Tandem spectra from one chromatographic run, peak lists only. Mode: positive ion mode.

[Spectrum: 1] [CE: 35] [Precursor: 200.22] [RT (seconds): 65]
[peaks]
170.94 = 100

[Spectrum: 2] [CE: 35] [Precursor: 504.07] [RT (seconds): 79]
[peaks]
213.14 = 100

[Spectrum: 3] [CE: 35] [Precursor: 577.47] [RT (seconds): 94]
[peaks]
474.84 = 100

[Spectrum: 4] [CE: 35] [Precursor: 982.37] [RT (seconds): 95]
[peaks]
913.20 = 100

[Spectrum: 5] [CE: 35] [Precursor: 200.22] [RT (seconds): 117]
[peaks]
182.95 = 100

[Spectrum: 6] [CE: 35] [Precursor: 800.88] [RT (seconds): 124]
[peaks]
732.53 = 100

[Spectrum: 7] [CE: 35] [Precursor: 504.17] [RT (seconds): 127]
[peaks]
424.26 = 100

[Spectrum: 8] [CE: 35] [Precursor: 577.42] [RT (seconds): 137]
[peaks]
317.37 = 100

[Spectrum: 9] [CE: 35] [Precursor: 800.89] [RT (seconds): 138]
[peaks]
602.49 = 100

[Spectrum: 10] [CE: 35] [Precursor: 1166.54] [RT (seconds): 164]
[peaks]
828.38 = 100

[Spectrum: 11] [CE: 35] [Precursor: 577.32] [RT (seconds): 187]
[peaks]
563.71 = 100

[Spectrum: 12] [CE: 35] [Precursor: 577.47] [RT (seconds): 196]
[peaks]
348.37 = 100

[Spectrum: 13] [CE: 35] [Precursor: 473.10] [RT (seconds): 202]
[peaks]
214.33 = 100

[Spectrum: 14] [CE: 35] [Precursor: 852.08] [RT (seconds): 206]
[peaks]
671.36 = 100

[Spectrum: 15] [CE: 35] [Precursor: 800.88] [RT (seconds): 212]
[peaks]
485.34 = 100

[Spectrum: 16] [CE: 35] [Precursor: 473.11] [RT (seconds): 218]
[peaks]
323.43 = 100

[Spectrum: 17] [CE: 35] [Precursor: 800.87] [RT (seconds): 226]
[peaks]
793.47 = 100

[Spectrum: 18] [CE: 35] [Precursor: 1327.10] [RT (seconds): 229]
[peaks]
1086.29 = 100

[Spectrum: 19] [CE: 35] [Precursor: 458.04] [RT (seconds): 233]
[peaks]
332.30 = 100

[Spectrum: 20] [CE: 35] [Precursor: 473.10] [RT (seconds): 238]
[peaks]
399.58 = 100

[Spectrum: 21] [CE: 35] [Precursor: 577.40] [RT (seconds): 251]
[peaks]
354.95 = 100

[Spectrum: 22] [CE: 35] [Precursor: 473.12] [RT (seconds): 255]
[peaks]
184.05 = 100

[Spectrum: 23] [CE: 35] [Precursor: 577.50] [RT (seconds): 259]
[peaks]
350.11 = 100

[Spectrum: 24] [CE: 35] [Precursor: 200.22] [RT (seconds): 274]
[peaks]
85.13 = 100

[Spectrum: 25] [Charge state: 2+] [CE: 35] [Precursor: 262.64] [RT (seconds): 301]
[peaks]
217.02 = 29
219.27 = 20
220.19 = 46
220.95 = 100
222.00 = 71
222.92 = 27
238.90 = 26
239.91 = 18
240.79 = 36
241.52 = 26
242.18 = 21
243.04 = 46
244.18 = 33
245.15 = 77
249.21 = 23
250.13 = 19
252.66 = 24
253.80 = 24

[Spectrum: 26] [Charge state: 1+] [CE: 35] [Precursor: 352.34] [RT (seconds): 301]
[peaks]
128.13 = 3
307.27 = 5
312.16 = 100
329.56 = 35
330.20 = 69
335.15 = 7

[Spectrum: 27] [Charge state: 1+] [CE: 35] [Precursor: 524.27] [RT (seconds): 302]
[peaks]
271.27 = 17
400.89 = 23
411.83 = 13
419.89 = 19
434.89 = 23
437.13 = 16
443.64 = 23
456.96 = 20
464.89 = 16
478.12 = 100
482.83 = 24
500.81 = 91
502.28 = 26
503.75 = 18
505.85 = 41
511.27 = 20
515.88 = 22
524.14 = 16

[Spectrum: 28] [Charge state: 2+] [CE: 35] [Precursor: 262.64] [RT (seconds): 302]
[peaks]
123.14 = 9
203.14 = 10
204.17 = 8
213.09 = 7
217.16 = 25
219.20 = 20
221.22 = 16
222.01 = 34
223.03 = 8
235.02 = 23
240.00 = 21
245.23 = 100
246.27 = 9
247.92 = 9
249.13 = 16
250.91 = 16
251.66 = 20
272.05 = 13

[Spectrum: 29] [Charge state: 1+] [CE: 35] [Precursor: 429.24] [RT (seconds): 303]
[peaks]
165.24 = 11
315.00 = 21
318.90 = 11
341.09 = 100
342.92 = 12
357.06 = 20
383.19 = 62
385.05 = 12
387.63 = 16
388.48 = 28
401.10 = 18
404.72 = 11
405.85 = 27
407.24 = 13
408.83 = 17
411.00 = 69
420.71 = 12
424.67 = 10

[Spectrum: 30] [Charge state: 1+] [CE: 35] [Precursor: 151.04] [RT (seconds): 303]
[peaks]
109.97 = 100
110.93 = 13
126.73 = 4
127.95 = 8

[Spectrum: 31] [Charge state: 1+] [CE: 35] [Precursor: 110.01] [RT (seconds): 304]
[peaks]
65.96 = 87
68.99 = 13
82.01 = 53
89.50 = 100
98.39 = 53

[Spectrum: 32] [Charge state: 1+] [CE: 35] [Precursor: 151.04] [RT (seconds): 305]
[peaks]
109.97 = 100
110.98 = 11
127.92 = 8

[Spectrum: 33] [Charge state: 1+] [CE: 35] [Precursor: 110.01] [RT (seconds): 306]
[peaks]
65.93 = 100
68.97 = 15
81.95 = 68
89.50 = 92
98.41 = 62

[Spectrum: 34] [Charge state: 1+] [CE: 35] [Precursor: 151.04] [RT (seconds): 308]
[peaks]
110.06 = 100
127.94 = 6

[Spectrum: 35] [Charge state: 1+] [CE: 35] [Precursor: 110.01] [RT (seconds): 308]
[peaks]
65.91 = 100
68.88 = 13
81.93 = 68
89.52 = 78
98.43 = 47

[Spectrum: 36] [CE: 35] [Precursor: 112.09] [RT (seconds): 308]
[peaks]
67.90 = 6
82.98 = 8
84.04 = 7
91.42 = 13
94.98 = 100
100.37 = 12

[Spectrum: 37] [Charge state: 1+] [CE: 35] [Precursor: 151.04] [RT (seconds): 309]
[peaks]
109.96 = 100
127.92 = 9

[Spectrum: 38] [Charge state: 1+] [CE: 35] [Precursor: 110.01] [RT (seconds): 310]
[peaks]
66.00 = 100
68.86 = 19
81.93 = 68
89.52 = 80
98.40 = 46

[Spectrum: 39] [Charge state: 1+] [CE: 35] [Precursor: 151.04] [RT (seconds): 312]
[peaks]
109.93 = 100
128.02 = 10
133.00 = 3

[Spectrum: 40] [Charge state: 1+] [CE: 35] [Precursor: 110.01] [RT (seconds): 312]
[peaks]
65.91 = 100
68.96 = 14
81.90 = 75
89.56 = 68
98.42 = 47

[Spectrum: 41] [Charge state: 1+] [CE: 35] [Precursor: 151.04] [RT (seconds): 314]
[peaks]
109.94 = 100
127.98 = 8
133.01 = 4

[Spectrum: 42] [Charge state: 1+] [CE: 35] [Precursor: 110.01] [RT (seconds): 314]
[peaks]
65.89 = 100
68.95 = 15
81.91 = 74
89.48 = 76
98.44 = 62

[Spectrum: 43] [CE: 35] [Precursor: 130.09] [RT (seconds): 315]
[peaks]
83.97 = 100

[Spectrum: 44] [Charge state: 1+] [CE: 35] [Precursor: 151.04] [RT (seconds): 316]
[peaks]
110.07 = 100
127.89 = 7
133.01 = 4

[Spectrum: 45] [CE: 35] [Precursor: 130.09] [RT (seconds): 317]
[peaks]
84.01 = 100

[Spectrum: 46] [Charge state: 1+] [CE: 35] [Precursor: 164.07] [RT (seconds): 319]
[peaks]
102.11 = 100

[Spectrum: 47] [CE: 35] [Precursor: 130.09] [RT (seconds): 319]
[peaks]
83.99 = 100

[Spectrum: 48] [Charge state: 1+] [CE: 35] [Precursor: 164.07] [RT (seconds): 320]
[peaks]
102.02 = 100

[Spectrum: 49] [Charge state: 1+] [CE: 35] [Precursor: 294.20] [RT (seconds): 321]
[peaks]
131.15 = 100
193.12 = 26
209.12 = 17
210.17 = 15
214.06 = 8
223.09 = 5
225.96 = 43
237.44 = 5
248.58 = 14
249.32 = 29
251.22 = 7
252.27 = 8
265.24 = 7
266.18 = 5
275.65 = 5
276.30 = 6
277.18 = 7
279.25 = 7

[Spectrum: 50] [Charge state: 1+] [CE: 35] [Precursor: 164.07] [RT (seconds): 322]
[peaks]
102.04 = 100

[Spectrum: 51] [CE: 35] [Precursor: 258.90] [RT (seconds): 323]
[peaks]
122.85 = 100
190.94 = 72

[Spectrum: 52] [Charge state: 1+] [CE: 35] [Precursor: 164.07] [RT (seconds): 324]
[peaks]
102.09 = 100

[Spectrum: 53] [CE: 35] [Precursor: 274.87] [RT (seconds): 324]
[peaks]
122.93 = 35
190.93 = 100
206.91 = 64

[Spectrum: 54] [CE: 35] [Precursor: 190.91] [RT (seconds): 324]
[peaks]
122.88 = 100

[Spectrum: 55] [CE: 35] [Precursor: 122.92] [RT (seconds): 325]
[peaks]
79.07 = 6
81.10 = 20
95.03 = 100

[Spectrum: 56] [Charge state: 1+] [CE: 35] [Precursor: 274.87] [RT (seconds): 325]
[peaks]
122.87 = 33
190.91 = 100
206.86 = 57

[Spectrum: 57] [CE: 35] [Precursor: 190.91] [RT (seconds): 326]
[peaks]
122.97 = 100

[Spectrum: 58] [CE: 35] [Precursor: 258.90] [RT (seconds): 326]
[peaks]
122.88 = 100
190.93 = 73

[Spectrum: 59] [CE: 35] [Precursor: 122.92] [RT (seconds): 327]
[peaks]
81.28 = 37
83.05 = 48
95.06 = 100

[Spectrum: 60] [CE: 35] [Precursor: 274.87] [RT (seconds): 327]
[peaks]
122.88 = 34
190.90 = 100
206.87 = 59

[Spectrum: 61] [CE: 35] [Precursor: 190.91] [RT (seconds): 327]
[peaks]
122.87 = 100

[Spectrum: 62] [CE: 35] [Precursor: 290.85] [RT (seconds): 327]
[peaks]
122.97 = 3
206.91 = 100

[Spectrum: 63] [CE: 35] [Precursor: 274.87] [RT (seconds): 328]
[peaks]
122.99 = 35
190.90 = 100
206.87 = 56

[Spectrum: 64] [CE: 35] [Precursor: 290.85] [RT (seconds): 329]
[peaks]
122.91 = 3
206.90 = 100

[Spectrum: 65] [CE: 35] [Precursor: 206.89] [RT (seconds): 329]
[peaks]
122.88 = 100

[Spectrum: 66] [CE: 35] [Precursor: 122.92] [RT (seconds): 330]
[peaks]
79.04 = 7
81.19 = 42
93.99 = 23
95.13 = 100
111.05 = 19
122.93 = 14

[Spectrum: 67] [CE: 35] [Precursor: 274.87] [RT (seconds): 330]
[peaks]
122.89 = 35
190.92 = 100
206.83 = 56

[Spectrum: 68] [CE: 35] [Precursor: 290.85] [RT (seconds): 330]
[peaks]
123.00 = 3
206.82 = 100

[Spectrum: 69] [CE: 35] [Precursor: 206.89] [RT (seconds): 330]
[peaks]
122.82 = 100

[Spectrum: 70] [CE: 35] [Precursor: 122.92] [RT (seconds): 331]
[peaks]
67.03 = 19
94.92 = 100
113.97 = 12
123.06 = 26

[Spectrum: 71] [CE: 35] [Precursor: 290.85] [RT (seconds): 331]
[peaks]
122.90 = 3
206.83 = 100

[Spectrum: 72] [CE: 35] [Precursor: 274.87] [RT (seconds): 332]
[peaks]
122.90 = 36
190.89 = 100
206.88 = 58

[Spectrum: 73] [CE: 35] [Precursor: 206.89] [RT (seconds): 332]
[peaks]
122.99 = 100

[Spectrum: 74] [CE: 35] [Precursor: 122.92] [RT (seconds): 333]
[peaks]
80.95 = 100
94.88 = 18

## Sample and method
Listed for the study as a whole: Medicago truncatula, blank sample
Acquired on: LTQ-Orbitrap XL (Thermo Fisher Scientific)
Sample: cultivar: Jemalong A17; tissue: shoot; organism: Medicago truncatula; treatment: Unlabeled
Title: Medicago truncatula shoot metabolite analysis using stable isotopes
